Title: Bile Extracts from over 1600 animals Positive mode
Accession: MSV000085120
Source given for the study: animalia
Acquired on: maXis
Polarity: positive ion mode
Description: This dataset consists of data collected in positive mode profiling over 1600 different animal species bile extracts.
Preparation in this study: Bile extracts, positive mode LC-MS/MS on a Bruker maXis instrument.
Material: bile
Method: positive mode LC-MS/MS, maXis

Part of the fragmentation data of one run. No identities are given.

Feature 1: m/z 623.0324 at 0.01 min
287.9480 5
289.9452 8
331.9520 12
351.9616 9
353.9569 6
393.9713 25
413.9758 18
415.9715 16
455.9879 23
457.9824 9
475.9936 26
477.9893 42
478.9847 6
540.0051 100
541.0102 14
558.0167 37
559.0202 5
623.0318 91

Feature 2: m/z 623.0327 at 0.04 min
125.9919 5
287.9501 6
289.9422 10
331.9538 14
351.9605 9
353.9555 5
373.9656 6
393.9724 22
413.9785 19
415.9725 14
455.9875 19
457.9817 7
475.9941 21
477.9892 43
540.0082 100
541.0125 14
558.0151 31
623.0317 87

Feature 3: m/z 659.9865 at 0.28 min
112.8927 6
114.8957 8
137.0485 4
164.9232 5
180.9124 6
181.0069 4
203.0522 20
280.0886 6
319.9396 5
362.0956 5
364.1168 11
364.9808 4
365.0436 8
365.1057 100
366.1141 12
381.0158 4
381.0782 8
527.1519 11

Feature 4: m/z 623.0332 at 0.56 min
269.9364 5
289.9417 9
291.9379 5
331.9529 17
351.9617 11
373.9640 6
393.9698 22
413.9728 16
415.9702 14
455.9856 24
457.9838 6
475.9963 27
477.9889 40
478.9867 5
540.0067 100
541.0114 13
558.0184 35
623.0323 93

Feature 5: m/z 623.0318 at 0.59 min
289.9438 6
290.9274 7
291.9397 7
331.9540 14
351.9569 9
353.9517 6
393.9695 25
413.9769 15
415.9764 16
455.9877 24
457.9865 8
475.9926 27
477.9883 42
478.9821 6
540.0070 100
541.0087 14
558.0184 35
623.0317 92

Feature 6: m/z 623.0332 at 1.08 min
269.9375 6
289.9425 9
290.9301 5
291.9407 5
331.9536 12
351.9637 9
393.9702 24
413.9793 15
415.9739 15
455.9879 22
457.9874 8
475.9934 24
477.9898 41
478.9877 5
540.0056 100
541.0070 12
558.0186 34
623.0328 92

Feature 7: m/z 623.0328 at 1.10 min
287.9482 6
289.9421 7
331.9541 13
351.9600 9
352.9472 5
353.9535 7
393.9718 22
395.9674 5
413.9753 14
415.9731 15
455.9901 24
457.9826 6
475.9924 24
477.9925 38
540.0069 100
541.0084 15
558.0180 35
623.0330 91

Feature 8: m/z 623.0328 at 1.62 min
287.9446 5
289.9424 10
290.9307 5
331.9547 12
351.9586 9
353.9518 6
393.9710 21
413.9777 15
415.9709 17
455.9860 22
457.9713 6
475.9946 25
477.9882 41
478.9831 5
540.0059 100
541.0080 13
558.0168 35
623.0316 85

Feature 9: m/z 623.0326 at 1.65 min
287.9464 5
289.9430 7
290.9229 5
331.9509 11
351.9615 8
353.9542 6
393.9702 22
413.9743 14
415.9724 14
455.9853 19
457.9875 7
475.9939 25
477.9896 38
540.0045 100
541.0057 13
558.0174 31
559.0244 6
623.0325 87

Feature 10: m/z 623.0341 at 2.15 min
289.9431 5
331.9536 13
333.9434 5
351.9566 8
353.9620 5
373.9607 5
393.9683 23
413.9776 12
415.9720 14
455.9834 21
457.9775 5
475.9929 25
477.9903 39
478.9806 6
540.0066 100
541.0090 11
558.0182 33
623.0318 91

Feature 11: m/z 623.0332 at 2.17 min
289.9404 7
290.9265 6
331.9543 14
351.9591 8
373.9672 5
393.9713 26
411.9801 5
413.9763 16
415.9718 16
455.9877 21
457.9835 6
475.9917 19
477.9908 44
478.9944 6
540.0071 100
541.0084 13
558.0186 31
623.0321 94

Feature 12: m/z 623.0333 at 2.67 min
269.9382 8
287.9466 6
289.9435 7
331.9519 12
351.9552 11
373.9623 5
393.9727 24
413.9745 16
415.9727 17
455.9908 22
457.9810 7
475.9902 20
477.9876 46
540.0074 100
541.0023 13
558.0185 39
559.0198 6
623.0317 93

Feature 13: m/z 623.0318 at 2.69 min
289.9447 8
290.9283 5
291.9380 5
331.9540 15
351.9615 9
353.9517 5
393.9699 23
413.9792 18
415.9725 14
455.9875 20
457.9805 6
475.9928 21
477.9885 40
478.9852 6
540.0063 92
541.0067 10
558.0175 38
623.0330 100

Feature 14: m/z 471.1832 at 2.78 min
159.0644 7
184.0700 6
185.0457 22
201.0332 8
219.0626 11
232.0530 7
234.0857 66
235.0482 8
235.0862 14
258.9829 7
259.0801 15
277.0912 7
283.1479 9
299.1320 6
311.0812 7
413.1714 6
440.1535 12
471.1821 100

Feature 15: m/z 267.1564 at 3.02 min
145.0638 13
158.0666 7
167.0762 13
170.0718 8
171.0753 7
173.0628 10
178.0604 8
187.0771 11
190.0569 12
191.1117 8
192.0809 10
204.0781 13
219.1544 7
231.0965 7
235.0600 7
249.1098 12
265.1484 12
267.1552 100

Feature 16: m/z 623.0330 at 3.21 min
289.9418 7
311.9485 5
331.9511 13
333.9531 5
351.9622 8
391.9768 5
393.9706 23
395.9722 6
413.9782 15
415.9729 14
455.9879 22
457.9832 7
475.9945 27
477.9873 35
540.0049 100
541.0090 12
558.0172 37
623.0347 92

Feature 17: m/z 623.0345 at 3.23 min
125.9930 8
269.9408 6
289.9447 7
331.9524 16
333.9489 6
351.9629 11
353.9524 6
393.9709 29
413.9756 16
415.9698 14
455.9867 26
457.9844 6
475.9948 23
477.9897 45
540.0052 100
541.0126 14
558.0178 40
623.0345 95

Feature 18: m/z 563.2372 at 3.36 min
227.0590 10
245.0683 19
247.0863 4
263.0795 44
264.0861 5
281.0967 3
285.1263 4
286.0864 3
301.0934 42
302.0927 5
319.1060 100
320.0754 3
320.1095 14
321.1148 6
342.1155 5

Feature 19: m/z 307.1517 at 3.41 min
107.0431 8
107.0853 7
130.9804 7
135.1257 6
137.0428 9
149.1038 9
151.1092 7
188.0952 6
191.0717 6
200.1545 5
203.8936 6
226.0997 5
229.0690 6
231.0751 5
261.0140 6
289.1407 8
305.1376 8
307.1501 100

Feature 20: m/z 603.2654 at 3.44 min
227.0599 9
245.0688 26
263.0803 100
264.0825 9
281.0918 6
286.0962 4
383.1194 11
415.1615 81
416.1663 16
417.1691 5
433.1723 3

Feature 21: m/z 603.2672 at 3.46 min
227.0580 9
245.0686 28
263.0797 100
264.0833 9
265.0789 3
281.0901 6
286.0900 4
383.1211 10
415.0714 3
415.1611 69
416.1677 13
417.1679 4
433.1753 3

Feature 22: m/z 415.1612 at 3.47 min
189.0377 7
209.0516 5
209.0978 3
225.0950 4
227.0633 18
245.0020 4
245.0706 71
246.0719 9
247.0727 3
263.0794 100
264.0522 4
264.0807 6
268.0812 5
281.1010 6
381.1841 4

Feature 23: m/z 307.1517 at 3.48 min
98.9661 7
109.1002 11
149.0246 9
153.0363 8
178.0643 9
180.8823 6
193.0780 6
194.1118 7
215.0172 6
227.0566 6
229.0100 6
230.1600 8
243.0674 6
245.0662 9
263.0707 11
289.1333 11
305.1459 10
307.1513 100

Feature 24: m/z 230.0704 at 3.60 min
105.0346 62
105.0711 4
106.0371 13
116.9918 3
123.0821 8
145.0154 4
149.0254 5
149.0606 78
150.0652 13
151.0758 8
160.9856 9
163.0291 7
179.0011 5
181.0351 7
197.0115 20
202.0153 6
215.0248 100
216.0323 5

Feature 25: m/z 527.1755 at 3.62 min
95.0722 5
97.0232 4
120.0499 3
153.0542 17
155.0727 4
181.0486 100
181.1250 4
182.0550 12
183.0574 4
185.0804 18
216.9810 4
235.0808 3
239.1306 4
305.1742 4
319.0969 5
319.1451 4
336.1848 4
525.2665 5

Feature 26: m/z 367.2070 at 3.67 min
95.0797 4
152.0516 6
155.0694 7
191.1090 4
205.1253 5
215.0207 5
221.1124 5
233.0740 4
245.0591 6
255.1061 4
267.1344 5
270.1931 8
306.1689 7
337.2027 5
349.1866 14
350.1953 5
365.1911 28
367.2075 100

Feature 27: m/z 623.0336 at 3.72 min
287.9502 7
289.9439 9
331.9536 17
333.9504 7
351.9577 10
393.9713 25
413.9755 16
415.9730 18
455.9836 21
457.9827 8
475.9943 25
477.9878 43
478.9841 7
540.0046 100
541.0081 17
558.0180 38
559.0164 7
623.0311 95

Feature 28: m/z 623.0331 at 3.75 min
269.9352 7
287.9492 6
289.9427 10
331.9545 13
333.9496 7
351.9602 11
393.9717 30
413.9772 17
415.9689 14
455.9881 24
457.9763 8
475.9925 26
477.9900 44
478.9841 6
540.0026 100
541.0078 15
558.0180 37
623.0333 93

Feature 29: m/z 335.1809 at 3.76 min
181.0408 6
198.0840 6
210.0945 9
212.0907 14
213.1048 6
226.0740 15
227.0817 7
227.1157 33
238.0739 7
240.0905 19
241.0951 75
242.0955 21
255.1137 100
256.1036 17
273.1254 7
283.1091 34
284.1088 9
335.1788 75

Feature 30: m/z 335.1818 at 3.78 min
149.0908 8
185.1115 9
212.0995 11
213.1059 19
226.0685 13
227.0727 9
227.1153 20
228.0950 11
238.1000 8
240.0939 13
241.0979 100
242.0976 16
255.1075 43
256.0794 8
256.1078 9
283.1078 36
284.1064 12
335.1801 79

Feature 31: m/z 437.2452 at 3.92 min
105.0731 6
107.0837 6
162.0836 5
166.0030 5
173.0951 5
209.1223 6
231.0827 5
243.1190 5
259.1550 5
297.1657 5
323.1810 5
326.1134 5
331.1068 6
391.2429 5
435.1522 5
435.1874 13
435.2328 40
437.2469 100

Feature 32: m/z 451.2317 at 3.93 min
102.0572 27
123.0783 27
147.0945 28
172.0950 42
179.0522 26
186.1380 28
191.0727 34
195.1006 34
205.1240 28
211.0618 29
235.1310 29
255.2106 28
335.1712 42
351.1800 32
431.1491 27
433.2132 49
435.2533 35
449.2189 100

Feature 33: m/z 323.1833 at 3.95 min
107.0839 5
125.0776 5
149.0134 8
149.0936 7
159.0303 5
179.0709 5
183.1045 5
195.0606 5
219.0637 6
223.0883 6
233.0806 12
265.0911 10
265.1161 5
277.1130 5
305.1733 10
321.1298 6
321.1788 7
323.1826 100

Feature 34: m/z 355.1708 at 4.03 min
153.0901 7
155.0752 4
173.1101 4
190.0910 4
197.0475 4
209.1204 8
217.1664 4
245.0746 4
250.0959 4
298.1402 4
353.1953 16
355.1673 100

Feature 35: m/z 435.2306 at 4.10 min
95.0868 6
97.0682 7
109.0562 7
140.0533 7
167.1057 9
178.0469 6
191.0766 7
192.1125 9
207.0651 7
259.0740 6
267.0289 6
272.0705 7
343.1252 10
405.1655 8
417.2639 7
433.1195 8
433.2160 20
435.2278 100

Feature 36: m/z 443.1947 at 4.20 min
189.0488 3
227.0645 4
241.0760 11
245.0699 22
259.0849 32
260.0873 4
277.0956 100
278.1009 9
282.0966 4
300.1044 3

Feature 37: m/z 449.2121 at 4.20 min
233.0795 4
245.0743 4
247.0908 100
248.0951 14
249.1451 3
265.1046 7
277.0950 3
282.0960 4
397.1779 4
447.2129 4

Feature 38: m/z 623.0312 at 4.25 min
125.9921 5
289.9421 8
329.9595 5
331.9530 9
333.9483 6
351.9597 10
393.9695 21
413.9729 12
415.9724 13
455.9830 18
457.9808 7
475.9937 23
477.9916 40
539.8928 6
540.0058 100
541.0094 15
558.0176 38
623.0307 94

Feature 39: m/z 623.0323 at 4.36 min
287.9475 6
289.9427 6
291.9354 6
331.9543 12
351.9587 10
353.9579 5
373.9664 6
393.9702 22
413.9701 11
415.9670 13
455.9883 20
457.9761 6
475.9969 21
477.9877 38
540.0067 100
541.0068 9
558.0174 36
623.0330 97

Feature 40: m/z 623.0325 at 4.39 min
287.9402 6
289.9468 7
331.9532 12
351.9578 7
352.9473 5
353.9586 5
393.9703 23
413.9749 14
415.9727 16
455.9871 22
457.9836 5
475.9939 24
477.9883 42
478.9806 7
540.0072 100
541.0061 12
558.0176 29
623.0311 96

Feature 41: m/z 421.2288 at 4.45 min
146.9594 16
146.9826 71
203.0470 17
213.1080 20
221.0498 47
227.1285 18
231.1230 12
258.0829 12
314.1006 13
321.0950 12
321.1386 77
329.1028 12
331.1238 32
332.1257 18
345.1436 24
419.1201 17
419.1809 100
419.2439 69

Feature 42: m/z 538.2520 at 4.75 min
109.1058 5
135.0854 5
187.1196 4
245.1366 5
261.1139 5
279.1959 6
337.1088 5
337.2487 5
484.2984 4
502.2331 6
520.2388 29
521.2531 11
535.1490 6
535.2765 15
535.3140 18
536.2590 6
536.3204 23
538.2514 100

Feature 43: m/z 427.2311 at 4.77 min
147.1176 7
161.0862 7
163.1117 6
175.1516 7
189.1086 9
209.1394 6
225.1036 10
249.1546 8
261.1044 7
265.1136 6
290.1217 5
337.2539 12
351.1888 6
355.2615 11
408.2360 6
425.2198 8
425.2545 7
427.2316 100

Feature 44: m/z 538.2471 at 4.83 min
184.0750 24
185.0743 4
189.1237 4
217.0901 4
227.1397 4
249.1485 4
311.1350 4
426.2996 17
502.2400 12
504.2524 4
520.1957 9
520.2449 18
521.2463 8
535.2847 12
535.3307 13
536.2719 7
536.3238 4
538.2527 100

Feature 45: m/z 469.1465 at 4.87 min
145.0984 5
149.1369 5
157.1060 6
158.0790 5
159.1221 8
161.1268 5
183.1204 8
199.1508 10
213.1672 6
227.1407 7
229.1574 5
261.1147 5
277.0707 6
320.2416 6
338.2601 8
412.2882 11
467.2686 5
469.1438 100

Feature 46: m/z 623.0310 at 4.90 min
311.9458 5
331.9554 10
333.9505 6
351.9566 7
373.9724 6
393.9689 21
395.9661 6
413.9764 11
415.9739 14
455.9866 22
457.9797 7
475.9973 18
477.9890 36
540.0049 89
541.0042 12
558.0159 30
559.0253 5
623.0316 100

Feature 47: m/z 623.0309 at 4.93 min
125.9910 6
289.9378 6
331.9536 12
351.9588 8
352.9474 5
373.9612 5
393.9696 24
413.9775 13
415.9732 16
455.9919 22
457.9833 6
475.9953 22
477.9891 42
478.9913 5
540.0071 100
541.0107 12
558.0161 29
623.0307 92

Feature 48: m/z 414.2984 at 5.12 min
109.1023 35
133.1019 44
147.1175 39
149.1333 35
159.1171 36
161.1326 36
173.1331 34
187.1476 37
201.1642 56
211.1482 60
213.1650 39
215.1802 75
225.1644 38
229.1573 57
229.1955 33
321.2573 79
339.2657 100
414.2962 64

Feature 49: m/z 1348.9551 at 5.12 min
414.2983 37
415.3021 9
432.3094 35
433.3111 9
450.3197 100
451.3242 30
452.3270 5
899.6385 8
900.6401 5

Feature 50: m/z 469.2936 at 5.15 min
125.0938 19
189.1135 30
211.0953 58
215.1799 29
225.1086 100
227.1482 19
245.1389 30
259.1511 26
267.1191 67
281.1358 98
321.2538 20
339.2633 39
397.2701 66
412.2857 26
414.2960 85
415.3011 27
454.2880 53
467.2548 25

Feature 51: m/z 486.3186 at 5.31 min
97.0680 7
149.1287 5
157.0975 9
163.1136 5
279.1900 5
397.2639 12
398.2595 6
433.3054 5
443.2790 39
444.2685 10
453.2348 24
454.2461 9
455.2564 6
461.2650 8
468.3087 8
469.2833 6
484.2359 5
486.3166 100

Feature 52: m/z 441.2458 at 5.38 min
122.9961 4
135.0827 4
135.1184 3
219.1042 5
221.1564 4
245.1842 3
258.1246 4
259.0367 4
274.0582 4
289.2696 4
293.1026 4
296.1533 4
311.1871 3
327.1834 5
371.2157 4
438.1376 5
439.2017 20
441.2433 100

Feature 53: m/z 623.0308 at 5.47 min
289.9394 5
290.9325 6
331.9577 12
351.9579 9
353.9531 6
393.9701 20
395.9641 5
413.9756 19
415.9756 18
455.9863 20
457.9880 9
475.9915 24
477.9907 36
478.9866 5
540.0035 100
541.0104 9
558.0176 37
623.0320 84

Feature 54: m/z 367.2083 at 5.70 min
126.0950 5
131.0696 5
145.0907 5
147.1055 5
175.1498 8
185.1298 5
194.1168 7
213.1636 5
215.0818 5
215.1704 8
237.1206 5
249.1422 10
264.0744 5
336.1768 5
365.0594 8
365.1066 6
365.2235 15
367.2093 100

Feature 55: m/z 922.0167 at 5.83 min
175.1131 2
184.0688 2
227.1308 2
337.0815 2
353.1834 2
360.4312 3
374.8418 2
411.2742 2
421.2304 2
433.9640 2
518.3200 5
519.3152 2
541.3047 2
597.3072 2
790.9944 2
919.5400 2
920.4603 2
922.0157 100

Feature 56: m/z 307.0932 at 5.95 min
105.0354 100
106.0421 6
109.1082 5
131.0827 4
157.0953 5
163.0762 61
164.0733 10
165.0818 7
180.9554 5
185.1329 5
193.1238 15
216.9786 4
241.0584 4
257.1560 4
288.1680 4
288.1949 9
289.1829 6
305.2961 4

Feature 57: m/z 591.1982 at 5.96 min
105.0335 3
163.0768 36
164.0820 4
307.0934 100
308.0930 13
309.1035 4
589.3374 4

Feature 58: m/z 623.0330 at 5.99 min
289.9461 9
290.9322 6
331.9536 15
337.1089 18
351.9652 9
393.9710 20
395.9675 9
413.9800 11
415.9734 14
455.9907 23
457.9818 7
475.9922 21
477.9882 45
478.9968 6
540.0050 100
541.0078 13
558.0156 36
623.0332 95

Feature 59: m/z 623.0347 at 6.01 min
204.9777 7
248.9803 6
289.9451 10
331.9522 16
337.1076 8
351.9650 8
393.9678 25
413.9752 15
415.9697 17
455.9814 18
457.9854 9
475.9805 18
477.9882 41
478.9900 8
540.0071 100
541.0026 12
558.0176 36
623.0323 90

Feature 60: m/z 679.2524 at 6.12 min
337.1050 100
338.1123 16
339.1080 3
365.1353 62
366.1384 18
677.4105 4

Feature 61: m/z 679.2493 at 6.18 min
184.0678 4
337.1026 44
338.1042 8
365.1347 100
366.1372 26
367.1448 6

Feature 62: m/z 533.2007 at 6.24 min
105.0336 55
106.0342 5
163.0752 94
164.0783 13
215.0247 12
240.0943 4
301.1086 19
319.0481 7
362.1246 41
363.1304 6
381.1010 11
399.1100 48
400.1163 12
503.1354 100
504.1387 29
505.1402 8
521.1453 24
522.1506 7

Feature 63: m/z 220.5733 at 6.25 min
104.9931 5
105.0345 71
106.0406 5
150.9870 6
160.9876 6
163.0756 10
170.9755 4
179.0013 6
182.9712 5
196.9682 5
197.0118 38
200.9870 7
202.0180 8
207.0362 6
212.9796 14
213.9880 5
215.0221 100
219.0268 5

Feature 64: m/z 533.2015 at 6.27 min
105.0337 59
106.0383 4
163.0760 100
164.0792 12
184.0745 4
215.0234 12
261.0815 7
301.1092 15
319.0459 7
362.1286 30
381.1032 15
399.1094 49
400.1132 10
503.1357 83
504.1404 29
505.1407 4
521.1482 30
522.1526 11

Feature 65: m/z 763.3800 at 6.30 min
146.9818 6
184.0713 4
321.1450 15
365.1381 20
421.2311 100
422.2355 20
423.2385 3

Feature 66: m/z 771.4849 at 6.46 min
184.0729 6
189.1143 2
201.1608 1
226.9537 1
247.2178 1
292.2390 1
365.1331 11
366.1370 4
367.1273 1
381.2199 1
431.2060 1
443.9489 1
485.2571 1
768.4751 1
768.5446 1
769.3920 1
769.4939 1
771.4846 100

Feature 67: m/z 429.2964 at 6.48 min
99.0496 1
105.0312 1
119.0539 1
119.0740 1
138.1145 1
151.0773 1
151.1154 1
159.1164 1
163.0714 1
184.0518 1
184.0737 1
201.1623 1
269.1977 1
315.2738 1
361.2607 1
365.2319 1
427.2698 1
429.2944 100

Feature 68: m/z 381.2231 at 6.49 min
121.1058 5
135.1165 9
151.1528 6
215.0202 6
339.2119 6
372.2971 5
379.1493 65
381.2214 100

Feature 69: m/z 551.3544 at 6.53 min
104.1054 3
127.0371 1
171.0589 1
184.0732 23
185.0778 2
199.0973 1
287.1505 1
425.2357 1
426.2252 1
465.2518 1
549.3250 1
549.3624 1
551.3540 100

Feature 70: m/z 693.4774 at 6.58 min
140.0748 5
149.0893 4
184.0750 20
229.1487 4
243.1039 6
275.1209 5
331.2124 5
337.0964 6
349.2231 4
351.2498 4
365.1337 39
366.1213 9
366.1478 9
367.1507 6
421.2303 9
691.3536 6
691.4186 5
693.4750 100

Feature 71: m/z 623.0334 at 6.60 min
125.9911 6
287.9458 5
289.9440 5
331.9480 9
351.9628 8
353.9592 7
393.9683 17
395.9609 5
413.9715 11
415.9696 13
455.9900 15
457.9905 8
475.9916 23
477.9905 33
540.0034 100
541.0120 10
558.0117 32
623.0329 87

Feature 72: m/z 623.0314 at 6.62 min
125.9946 8
206.9687 5
287.9526 7
290.9256 5
331.9529 15
351.9543 13
373.9612 6
393.9694 31
413.9781 20
415.9698 18
455.9896 21
475.9861 19
477.9896 36
540.0046 100
541.0104 15
558.0156 25
559.0140 6
623.0302 93

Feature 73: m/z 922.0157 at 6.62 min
96.0836 3
97.1082 4
111.1223 3
184.0690 4
187.1163 3
245.1432 3
301.1017 3
301.1390 5
338.2980 3
413.1487 3
421.2153 3
465.3087 3
481.2117 3
519.2929 3
579.4017 3
789.9469 5
919.5177 4
922.0162 100

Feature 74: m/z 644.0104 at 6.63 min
133.0854 6
189.0901 5
221.0927 10
231.1794 9
333.1957 6
363.2180 7
365.0743 9
365.1337 100
366.0708 7
366.1334 19
367.1382 9
399.2063 6
445.2243 7
525.2319 7
640.4085 8
641.3065 7
641.4249 15
644.0031 14
